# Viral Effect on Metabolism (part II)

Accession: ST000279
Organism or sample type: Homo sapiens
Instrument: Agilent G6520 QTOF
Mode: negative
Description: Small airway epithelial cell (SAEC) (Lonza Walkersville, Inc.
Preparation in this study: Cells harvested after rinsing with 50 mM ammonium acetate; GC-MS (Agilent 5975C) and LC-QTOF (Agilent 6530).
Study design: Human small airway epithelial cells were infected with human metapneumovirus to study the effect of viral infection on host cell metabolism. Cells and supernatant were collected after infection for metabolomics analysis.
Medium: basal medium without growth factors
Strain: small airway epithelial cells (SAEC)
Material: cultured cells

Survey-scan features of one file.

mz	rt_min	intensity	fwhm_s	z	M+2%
156.953	31.08	1.0e3	8	-	-
377.187	31.10	1.0e3	20	-	-
291.104	31.11	1.3e3	17	1	-
434.287	31.11	1.1e3	11	-	-
176.983	31.11	9.9e2	87	-	-
183.008	31.13	1.1e3	22	-	-
365.264	31.15	1.6e3	10	-	-
344.990	31.16	1.6e3	45	-	-
196.996	31.16	1.5e3	27	-	-
271.029	31.18	1.8e3	8	-	-
291.102	31.18	1.4e3	24	-	-
199.170	31.20	1.7e3	168	-	-
390.251	31.20	1.0e3	25	-	-
461.288	31.21	1.3e3	26	-	-
237.091	31.21	1.2e3	32	-	-
336.897	31.21	1.0e3	106	-	-
286.102	31.23	2.5e3	17	-	-
316.062	31.23	1.1e3	96	-	-
156.949	31.25	1.5e3	33	-	-
434.284	31.25	1.1e3	9	-	-
286.914	31.26	1.5e3	11	-	-
194.057	31.26	1.5e3	8	-	-
194.987	31.26	1.0e3	14	-	-
383.123	31.26	1.0e3	24	-	-
347.011	31.28	1.1e3	37	-	-
194.056	31.30	1.2e3	18	-	-
397.136	31.30	1.0e3	76	-	-
356.997	31.30	1.0e3	14	-	-
269.247	31.36	1.4e3	186	-	-
195.039	31.36	1.0e3	12	-	-
447.272	31.38	1.8e3	201	-	-
210.926	31.41	1.2e3	11	-	-
183.008	31.41	1.2e3	19	-	-
132.012	31.41	1.0e3	75	-	-
591.336	31.43	1.1e3	40	-	-
250.032	31.43	1.0e3	15	-	-
390.251	31.45	1.0e3	35	-	-
475.299	31.50	9.9e2	69	-	-
156.954	31.51	1.0e3	7	-	-
261.059	31.55	1.6e3	9	-	-
194.982	31.55	1.2e3	16	-	-
461.291	31.55	1.1e3	20	-	-
191.021	31.55	1.1e3	28	-	-
352.089	31.55	1.0e3	33	-	-
418.249	31.55	1.0e3	65	-	-
271.026	31.58	1.9e3	14	-	-
263.102	31.60	1.3e3	18	-	-
347.014	31.60	1.0e3	41	-	-
248.052	31.63	1.8e3	41	-	-
269.043	31.63	1.2e3	69	-	-
165.022	31.65	1.6e3	17	-	-
844.946	31.65	1.1e3	124	-	-
383.120	31.66	1.1e3	13	-	-
145.034	31.68	9.9e2	35	-	-
119.136	31.70	1.2e3	29	-	-
235.042	31.70	1.1e3	17	-	-
307.012	31.71	1.9e3	114	-	-
194.056	31.71	1.2e3	22	-	-
183.006	31.71	1.1e3	11	-	-
414.252	31.73	1.5e3	80	-	-
291.100	31.73	1.5e3	14	-	-
326.020	31.73	1.1e3	30	-	-
211.064	31.75	2.0e3	213	-	-
480.970	31.75	1.3e3	161	-	-
196.996	31.76	1.4e3	34	-	-
997.014	31.76	1.3e3	214	-	-
194.985	31.76	1.2e3	17	-	-
365.256	31.76	1.1e3	16	-	-
210.926	31.83	1.3e3	17	-	-
461.289	31.85	1.3e3	14	-	-
255.027	31.86	2.2e3	103	-	-
276.049	31.86	1.3e3	148	-	-
195.042	31.90	1.1e3	21	-	-
194.939	31.91	1.8e3	70	-	-
325.185	31.91	1.3e3	11	-	-
334.144	31.96	1.5e3	26	-	-
156.953	31.96	1.4e3	16	-	-
366.052	32.00	1.5e3	59	-	-
344.993	32.00	1.4e3	31	-	-
116.999	32.00	1.2e3	126	-	-
119.137	32.01	1.1e3	4	-	-
248.054	32.03	1.6e3	9	-	-
352.036	32.08	1.8e3	102	-	-
196.997	32.10	1.1e3	8	-	-
195.039	32.10	1.1e3	15	-	-
248.049	32.11	1.5e3	9	-	-
194.984	32.13	1.1e3	25	-	-
397.137	32.13	1.1e3	34	-	-
156.949	32.15	1.4e3	8	-	-
365.262	32.15	1.3e3	18	-	-
459.308	32.15	1.0e3	60	-	-
254.074	32.15	1.0e3	72	-	-
605.997	32.18	1.1e3	59	-	-
291.101	32.20	1.6e3	25	-	-
287.103	32.23	1.1e3	14	-	-
337.235	32.25	1.7e3	56	-	-
263.100	32.25	1.2e3	25	-	-
195.035	32.26	1.2e3	7	-	-
434.286	32.26	1.0e3	16	-	-
311.172	32.33	1.3e3	18	-	-
194.056	32.33	1.2e3	63	-	-
461.290	32.38	1.4e3	27	-	-
434.292	32.40	1.0e3	9	-	-
448.263	32.41	1.4e3	101	-	-
210.926	32.45	1.3e3	32	-	-
196.997	32.45	1.1e3	26	-	-
286.048	32.46	1.4e3	27	-	-
397.135	32.46	1.1e3	22	-	-
220.065	32.50	1.8e3	78	-	-
334.143	32.50	1.2e3	32	-	-
248.051	32.53	1.7e3	26	-	-
271.023	32.53	1.5e3	5	-	-
269.249	32.53	1.1e3	7	-	-
188.941	32.53	1.1e3	33	-	-
423.094	32.53	1.0e3	14	-	-
225.080	32.55	2.6e3	145	-	-
125.008	32.55	1.0e3	137	-	-
286.045	32.56	1.0e3	7	-	-
293.178	32.56	9.9e2	77	-	-
183.007	32.58	1.3e3	59	-	-
352.089	32.58	1.1e3	22	-	-
185.154	32.58	1.0e3	58	-	-
347.011	32.58	1.0e3	63	-	-
138.020	32.58	9.9e2	81	-	-
307.012	32.61	2.0e3	49	-	-
287.101	32.63	1.2e3	32	-	-
291.099	32.65	1.7e3	9	-	-
418.253	32.65	1.1e3	8	-	-
369.100	32.65	1.1e3	38	-	-
706.992	32.65	9.8e2	19	-	-
192.070	32.66	1.6e3	38	-	-
152.035	32.66	9.9e2	63	-	-
156.951	32.68	1.2e3	23	-	-
262.073	32.70	1.7e3	55	-	-
134.973	32.70	1.3e3	36	-	-
119.135	32.70	1.3e3	11	-	-
372.109	32.70	1.0e3	19	-	-
271.021	32.71	1.5e3	9	-	-
304.169	32.75	9.9e2	69	-	-
344.990	32.76	1.4e3	23	-	-
234.046	32.78	1.4e3	16	-	-
196.995	32.78	1.2e3	30	-	-
461.290	32.78	1.0e3	38	-	-
352.042	32.80	1.7e3	10	-	-
265.027	32.80	1.0e3	8	-	-
156.948	32.81	1.0e3	7	-	-
212.073	32.81	9.9e2	86	-	-
132.997	32.83	1.6e3	79	-	-
263.045	32.86	2.4e3	7	-	-
271.026	32.90	2.0e3	10	-	-
271.021	32.91	1.6e3	20	-	-
318.147	32.93	1.2e3	49	-	-
156.951	32.93	1.2e3	20	-	-
334.145	32.96	1.3e3	31	-	-
210.925	32.98	1.2e3	20	-	-
262.074	33.01	1.9e3	103	-	-
292.891	33.01	1.1e3	86	-	-
194.058	33.01	1.1e3	9	-	-
263.044	33.08	2.5e3	12	-	-
263.100	33.09	1.2e3	10	-	-
248.050	33.11	1.7e3	28	-	-
117.000	33.11	1.0e3	23	-	-
480.969	33.13	1.3e3	51	-	-
237.091	33.14	1.3e3	110	-	-
291.102	33.18	1.6e3	54	-	-
365.265	33.21	1.4e3	12	-	-
194.985	33.23	1.2e3	24	-	-
254.025	33.23	1.0e3	13	-	-
188.939	33.24	1.1e3	64	-	-
287.101	33.24	1.1e3	16	-	-
263.041	33.26	2.7e3	33	-	-
195.035	33.26	1.0e3	24	-	-
271.025	33.28	1.6e3	12	-	-
210.923	33.28	1.3e3	36	-	-
473.285	33.29	1.1e3	59	-	-
345.089	33.31	1.7e3	162	-	-
312.988	33.31	1.5e3	48	-	-
448.262	33.31	1.4e3	18	-	-
178.984	33.31	9.9e2	19	-	-
248.052	33.33	1.6e3	19	-	-
263.045	33.34	2.4e3	10	-	-
204.913	33.38	1.1e3	61	-	-
341.029	33.39	1.8e3	169	-	-
414.252	33.39	1.6e3	113	-	-
269.043	33.39	1.5e3	117	-	-
119.135	33.39	1.2e3	17	-	-
176.983	33.43	9.9e2	80	-	-
248.049	33.46	2.0e3	21	-	-
145.033	33.48	1.0e3	51	-	-
250.036	33.49	1.2e3	23	-	-
407.281	33.49	1.0e3	7	-	-
194.056	33.54	1.2e3	42	-	-
194.982	33.54	1.0e3	10	-	-
261.125	33.54	1.0e3	55	-	-
430.974	33.56	1.8e3	181	-	-
397.136	33.59	1.0e3	24	-	-
263.099	33.63	1.4e3	10	-	-
318.149	33.63	1.2e3	9	-	-
291.099	33.64	1.6e3	11	-	-
365.261	33.64	1.3e3	27	-	-
372.108	33.68	1.0e3	78	-	-
234.048	33.71	1.7e3	244	-	-
196.996	33.73	1.2e3	40	-	-
119.135	33.74	1.3e3	12	-	-
265.027	33.74	1.0e3	14	-	-
291.103	33.78	1.3e3	12	-	-
432.266	33.79	1.0e3	10	-	-
197.001	33.83	1.2e3	6	-	-
316.062	33.83	1.1e3	60	-	-
134.974	33.83	1.1e3	46	-	-
344.996	33.86	1.2e3	9	-	-
383.119	33.88	1.2e3	74	-	-
366.052	33.89	1.3e3	97	-	-
352.855	33.89	9.9e2	169	-	-
263.101	33.91	1.3e3	18	-	-
365.261	33.96	1.3e3	11	-	-
195.036	33.98	1.0e3	11	-	-
196.997	33.99	1.3e3	17	-	-
344.989	33.99	1.2e3	10	-	-
312.985	33.99	1.2e3	9	-	-
291.100	34.01	1.5e3	25	-	-
293.177	34.04	1.0e3	96	-	-
286.047	34.06	1.3e3	138	-	-
334.143	34.08	1.3e3	71	-	-
276.050	34.09	1.2e3	35	-	-
156.949	34.09	1.1e3	21	-	-
250.034	34.11	1.1e3	21	-	-
882.996	34.13	2.9e3	5	-	-
269.246	34.13	2.8e3	5	-	-
867.001	34.13	2.6e3	11	-	-
339.197	34.13	2.2e3	12	-	-
1031.985	34.13	1.9e3	9	-	-
807.993	34.13	1.8e3	6	-	-
691.974	34.13	1.7e3	7	-	-
347.011	34.13	1.7e3	43	-	-
365.261	34.13	1.7e3	13	1	-
706.993	34.13	1.6e3	12	-	-
419.240	34.13	1.5e3	32	-	-
137.030	34.13	1.5e3	7	-	-
1083.988	34.13	1.5e3	8	-	-
297.149	34.13	1.4e3	5	-	-
267.232	34.13	1.4e3	13	-	-
866.009	34.13	1.3e3	6	-	-
282.251	34.13	1.3e3	4	-	-
213.183	34.13	1.2e3	13	-	-
304.169	34.13	9.9e2	53	-	-
263.038	34.14	2.3e3	8	-	-
134.974	34.14	1.0e3	22	-	-
341.027	34.16	1.6e3	24	-	-
316.062	34.16	9.9e2	49	-	-
173.960	34.18	1.7e3	13	-	-
271.018	34.18	1.5e3	7	-	-
366.052	34.18	1.2e3	38	-	-
448.263	34.19	1.4e3	61	-	-
197.000	34.19	1.1e3	12	-	-
344.989	34.24	1.4e3	13	-	-
397.137	34.24	1.0e3	38	-	-
254.023	34.26	1.0e3	9	-	-
174.955	34.29	1.5e3	7	-	-
365.266	34.31	1.1e3	9	-	-
156.954	34.31	1.0e3	7	-	-
263.041	34.34	2.6e3	68	-	-
174.958	34.36	1.6e3	18	-	-
194.057	34.38	1.5e3	56	-	-
347.085	34.39	1.2e3	24	-	-
372.111	34.39	1.1e3	14	-	-
196.997	34.41	1.2e3	19	-	-
334.141	34.41	1.1e3	12	-	-
271.021	34.44	1.7e3	15	-	-
269.044	34.46	1.3e3	64	-	-
291.102	34.48	1.3e3	19	-	-
345.092	34.54	1.4e3	7	-	-
263.102	34.54	1.3e3	16	-	-
347.013	34.54	1.2e3	14	-	-
271.014	34.58	1.6e3	8	-	-
307.013	34.59	1.9e3	85	1	-
237.088	34.61	9.9e2	15	-	-
205.052	34.63	2.1e3	7	-	-
341.030	34.63	1.4e3	14	-	-
345.089	34.66	1.5e3	17	1	-
217.003	34.66	1.1e3	17	-	-
258.923	34.68	1.4e3	28	-	-
254.023	34.68	1.0e3	28	-	-
334.145	34.69	1.0e3	12	-	-
341.027	34.71	1.6e3	8	-	-
263.044	34.73	2.2e3	7	-	-
344.987	34.73	1.4e3	16	-	-
196.994	34.74	1.6e3	13	-	-
307.010	34.74	1.6e3	11	-	-
183.009	34.74	1.1e3	14	-	-
448.264	34.76	1.1e3	11	-	-
156.950	34.76	1.0e3	10	-	-
334.139	34.78	1.2e3	6	-	-
341.031	34.88	1.2e3	10	-	-
248.051	34.89	1.8e3	47	-	-
271.019	34.91	1.5e3	11	-	-
